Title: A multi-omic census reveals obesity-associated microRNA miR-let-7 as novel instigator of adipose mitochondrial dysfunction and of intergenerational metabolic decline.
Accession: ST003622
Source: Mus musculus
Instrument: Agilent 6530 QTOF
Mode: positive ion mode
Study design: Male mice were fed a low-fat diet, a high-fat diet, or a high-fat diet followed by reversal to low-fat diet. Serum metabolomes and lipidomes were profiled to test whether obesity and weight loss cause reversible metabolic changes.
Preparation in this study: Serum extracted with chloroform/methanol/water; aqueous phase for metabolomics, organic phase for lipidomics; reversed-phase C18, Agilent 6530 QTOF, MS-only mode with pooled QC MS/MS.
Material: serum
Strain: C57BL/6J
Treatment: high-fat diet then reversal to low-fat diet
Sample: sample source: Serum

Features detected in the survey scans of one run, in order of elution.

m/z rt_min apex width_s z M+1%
674.092 1.48 6.9e2 2 - -
265.026 1.48 6.6e2 2 - -
275.568 1.49 3.0e3 2 2 26
296.107 1.49 2.7e3 2 - -
242.114 1.49 2.5e3 1 - -
298.571 1.49 1.5e3 3 - -
625.140 1.49 1.3e3 2 2 40
139.050 1.49 1.1e3 2 - -
733.107 1.49 9.5e2 3 - -
639.129 1.49 9.1e2 2 - -
269.572 1.49 8.8e2 2 - -
765.049 1.49 8.7e2 3 - -
318.072 1.49 8.0e2 4 - -
333.546 1.49 7.1e2 2 - -
735.099 1.49 6.8e2 2 - -
126.065 1.50 3.9e3 2 - -
355.075 1.50 2.6e3 3 - -
177.035 1.50 1.6e3 3 - -
242.155 1.50 1.5e3 7 - -
334.545 1.50 1.3e3 2 - -
381.087 1.50 1.0e3 4 - -
314.090 1.50 1.0e3 2 - -
176.104 1.50 6.9e2 3 - -
220.129 1.50 6.7e2 2 - -
223.989 1.50 6.6e2 5 - -
326.058 1.50 3.6e3 3 - -
339.157 1.50 2.5e3 3 - -
233.114 1.50 2.4e3 3 - -
666.072 1.50 1.3e3 3 - -
735.090 1.50 9.5e2 3 - -
186.072 1.50 8.4e2 3 - -
326.055 1.51 3.3e3 4 1 25
169.045 1.51 1.2e3 2 - -
702.046 1.51 7.8e2 4 - -
229.975 1.51 3.4e3 2 - -
319.068 1.51 3.0e3 4 - -
281.074 1.51 1.9e3 2 - -
313.015 1.51 1.6e3 2 - -
631.119 1.51 1.5e3 1 - -
190.081 1.51 1.3e3 2 - -
312.008 1.51 6.9e2 3 - -
110.035 1.52 2.6e3 2 - -
199.069 1.52 1.9e3 3 - -
303.056 1.52 1.7e3 2 - -
348.992 1.52 1.5e3 2 - -
306.157 1.52 1.4e3 3 - -
91.019 1.52 1.1e3 3 - -
216.024 1.52 9.4e2 3 - -
231.053 1.52 1.1e3 2 - -
360.023 1.52 8.1e2 2 - -
133.515 1.52 7.1e2 3 - -
111.531 1.52 6.8e2 3 - -
174.021 1.53 3.5e3 1 - -
240.099 1.53 2.6e3 2 - -
260.974 1.53 2.3e3 3 - -
283.089 1.53 1.5e3 2 - -
197.006 1.53 1.2e3 3 - -
190.028 1.53 1.1e3 4 - -
157.010 1.53 9.4e2 3 - -
139.002 1.53 8.5e2 2 - -
219.949 1.53 7.3e2 4 - -
104.063 1.53 7.1e2 5 - -
185.041 1.53 9.4e2 3 - -
214.002 1.53 8.7e2 4 - -
125.528 1.53 7.0e2 3 - -
85.032 1.54 1.1e3 2 - -
119.089 1.54 9.7e2 9 - -
162.074 1.54 3.5e3 2 - -
159.026 1.54 2.4e3 8 - -
315.130 1.54 9.5e2 2 - -
204.058 1.54 7.0e2 6 - -
205.029 1.55 1.9e3 6 - -
213.123 1.55 1.5e3 3 - -
154.968 1.55 7.3e2 4 - -
230.993 1.55 6.9e2 3 - -
175.016 1.56 2.0e3 5 - -
156.071 1.56 1.7e3 7 - -
206.045 1.56 1.3e3 3 - -
120.070 1.56 9.6e2 3 - -
172.957 1.56 2.9e3 10 - -
130.528 1.56 9.0e2 4 - -
161.006 1.56 8.2e2 4 - -
80.948 1.57 7.5e2 4 - -
84.960 1.57 7.2e2 5 - -
133.030 1.57 6.7e2 1 - -
142.946 1.57 1.2e3 4 - -
194.117 1.57 1.1e3 5 - -
224.126 1.58 1.1e3 10 - -
148.003 1.58 8.9e2 7 - -
146.073 1.58 7.3e2 5 - -
107.089 1.58 7.1e2 7 - -
775.211 1.58 2.1e3 3 1 35
223.993 1.58 7.2e2 3 - -
158.962 1.59 1.4e3 5 - -
167.017 1.59 7.6e2 10 - -
208.154 1.59 3.0e3 2 - -
116.070 1.59 1.4e3 12 - -
243.084 1.59 7.0e2 2 - -
136.049 1.60 2.0e3 3 - -
661.328 1.60 1.6e3 2 - -
511.127 1.60 9.4e2 2 - -
325.019 1.61 1.8e3 2 - -
162.529 1.61 1.7e3 3 - -
379.083 1.61 1.6e3 2 - -
345.001 1.61 1.2e3 4 - -
329.032 1.61 1.1e3 3 - -
185.040 1.61 1.0e3 5 - -
115.041 1.61 9.7e2 4 - -
116.105 1.61 8.9e2 3 - -
436.087 1.61 8.4e2 2 - -
331.168 1.61 3.3e3 3 2 43
186.076 1.61 1.2e3 10 - -
513.102 1.61 9.1e2 2 - -
122.965 1.61 7.6e2 6 - -
449.094 1.61 6.8e2 3 - -
180.102 1.62 1.8e3 3 - -
334.971 1.62 1.1e3 1 - -
326.117 1.62 1.0e3 3 - -
172.061 1.62 9.9e2 2 - -
775.205 1.62 7.6e2 1 - -
212.053 1.62 4.1e3 3 - -
190.070 1.62 3.7e3 3 - -
158.965 1.62 1.6e3 3 - -
156.069 1.62 1.3e3 5 - -
169.044 1.62 8.7e2 3 - -
105.055 1.63 2.0e3 2 - -
205.025 1.63 1.7e3 3 - -
242.063 1.63 1.0e3 2 - -
154.967 1.63 8.8e2 6 - -
109.076 1.63 7.5e2 19 - -
121.140 1.63 3.0e3 25 - -
127.038 1.63 1.3e3 5 - -
142.951 1.63 9.4e2 5 - -
419.315 1.63 7.4e2 12 - -
200.002 1.63 6.8e2 3 - -
61.008 1.64 1.6e3 11 - -
314.132 1.64 1.6e3 2 - -
98.984 1.64 1.4e3 25 - -
265.024 1.64 9.8e2 7 - -
81.938 1.64 7.7e2 8 - -
101.078 1.64 7.4e2 8 - -
273.156 1.65 1.8e3 3 - -
238.095 1.65 1.4e3 3 - -
383.094 1.65 1.4e3 3 - -
103.040 1.65 1.3e3 17 - -
378.140 1.65 9.5e2 3 - -
210.984 1.65 6.9e2 2 - -
131.930 1.66 1.7e3 10 - -
304.138 1.66 2.0e3 3 - -
322.127 1.66 1.8e3 3 - -
174.956 1.66 1.1e3 8 - -
120.065 1.66 9.0e2 3 - -
102.129 1.66 6.8e2 3 - -
292.119 1.67 1.5e3 2 - -
85.029 1.67 8.0e2 5 - -
161.000 1.67 8.0e2 3 - -
99.044 1.67 8.0e2 3 - -
161.004 1.67 6.8e2 3 - -
245.160 1.68 1.4e3 3 - -
377.107 1.68 7.3e2 3 - -
226.046 1.69 3.3e3 3 - -
107.050 1.69 2.9e3 3 - -
192.124 1.69 1.9e3 3 - -
568.186 1.69 1.6e3 2 - -
271.979 1.69 1.6e3 4 - -
103.049 1.69 1.1e3 1 - -
749.254 1.69 9.6e2 1 1 45
107.086 1.69 9.2e2 7 - -
453.051 1.69 2.8e3 2 - -
233.114 1.69 2.7e3 3 - -
77.039 1.69 2.6e3 2 - -
220.037 1.69 2.4e3 2 - -
417.074 1.69 1.6e3 2 - -
598.146 1.69 1.4e3 2 1 39
363.155 1.69 1.4e3 1 - -
401.102 1.69 1.3e3 2 - -
159.026 1.69 1.1e3 2 - -
163.062 1.69 9.4e2 6 - -
95.050 1.70 2.5e3 2 - -
120.058 1.70 1.5e3 3 - -
582.173 1.70 1.4e3 2 - -
163.059 1.70 1.1e3 4 - -
455.049 1.70 9.2e2 2 - -
117.055 1.70 7.8e2 3 - -
258.108 1.70 1.9e3 2 - -
282.006 1.70 1.8e3 3 - -
296.067 1.70 8.6e2 3 - -
454.049 1.70 6.8e2 3 - -
108.083 1.70 6.6e2 2 - -
280.093 1.71 3.2e3 3 - -
121.140 1.71 3.0e3 3 - -
112.050 1.71 1.8e3 2 - -
160.131 1.72 6.8e2 3 - -
89.507 1.72 2.4e3 15 - -
223.986 1.72 7.3e2 3 - -
280.997 1.72 7.3e2 5 - -
353.134 1.73 2.1e3 3 - -
515.107 1.73 1.1e3 2 - -
365.172 1.73 9.0e2 2 - -
151.035 1.73 8.8e2 7 - -
